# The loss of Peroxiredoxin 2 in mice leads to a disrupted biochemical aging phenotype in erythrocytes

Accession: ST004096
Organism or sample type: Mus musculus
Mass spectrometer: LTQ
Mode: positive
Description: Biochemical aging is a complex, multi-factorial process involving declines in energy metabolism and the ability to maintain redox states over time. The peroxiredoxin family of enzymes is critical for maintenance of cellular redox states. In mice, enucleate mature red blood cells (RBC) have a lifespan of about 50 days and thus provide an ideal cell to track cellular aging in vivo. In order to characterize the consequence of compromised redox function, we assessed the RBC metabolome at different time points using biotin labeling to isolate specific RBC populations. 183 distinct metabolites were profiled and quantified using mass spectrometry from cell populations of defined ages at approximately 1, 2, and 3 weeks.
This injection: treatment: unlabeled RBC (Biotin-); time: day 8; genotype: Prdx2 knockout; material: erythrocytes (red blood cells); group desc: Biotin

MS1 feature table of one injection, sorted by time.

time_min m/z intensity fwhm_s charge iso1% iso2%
3.97 191.1 3.1e4 39 - - -
3.97 221.2 2.5e4 4 - - -
3.97 221.9 6.3e4 3 - - -
3.97 471.0 5.7e4 2 1 18 -
3.97 511.5 3.4e4 3 - - -
3.97 329.3 2.8e4 4 - - -
3.97 154.2 1.5e4 14 - - -
3.97 238.1 1.2e4 4 - - -
3.98 411.3 3.7e4 6 - - -
3.98 366.1 2.8e4 2 1 25 20
3.98 518.3 1.9e4 3 - - -
3.98 512.1 1.2e4 3 - - -
3.99 518.6 2.4e4 3 - - -
4.00 334.1 1.2e4 4 - - -
4.00 333.0 2.1e4 4 - - -
4.01 230.0 3.2e4 3 - - -
4.01 520.1 3.0e4 3 - - -
4.02 408.8 1.5e4 9 - - -
4.02 533.4 3.2e4 2 1 43 -
4.02 540.2 2.4e4 2 - - -
4.02 535.8 1.1e4 3 1 38 -
4.03 476.4 2.1e4 3 1 34 -
4.04 475.6 3.4e4 2 - - -
4.04 147.1 3.4e4 219 - - -
4.04 270.2 1.7e4 3 - - -
4.05 144.2 1.5e4 24 - - -
4.05 316.1 1.3e4 2 - - -
4.06 129.1 5.5e4 76 - - -
4.06 555.2 2.5e4 4 1 27 -
4.06 546.8 1.1e4 2 - - -
4.07 233.3 3.5e4 7 - - -
4.07 562.1 2.4e4 2 1 38 -
4.07 265.1 1.3e4 33 - - -
4.07 427.2 1.3e4 3 - - -
4.08 156.2 1.3e4 14 - - -
4.08 409.7 1.2e4 2 - - -
4.09 242.1 2.0e4 3 - - -
4.09 453.9 1.5e4 7 - - -
4.10 475.6 2.4e4 3 - - -
4.10 577.1 1.6e4 3 1 53 -
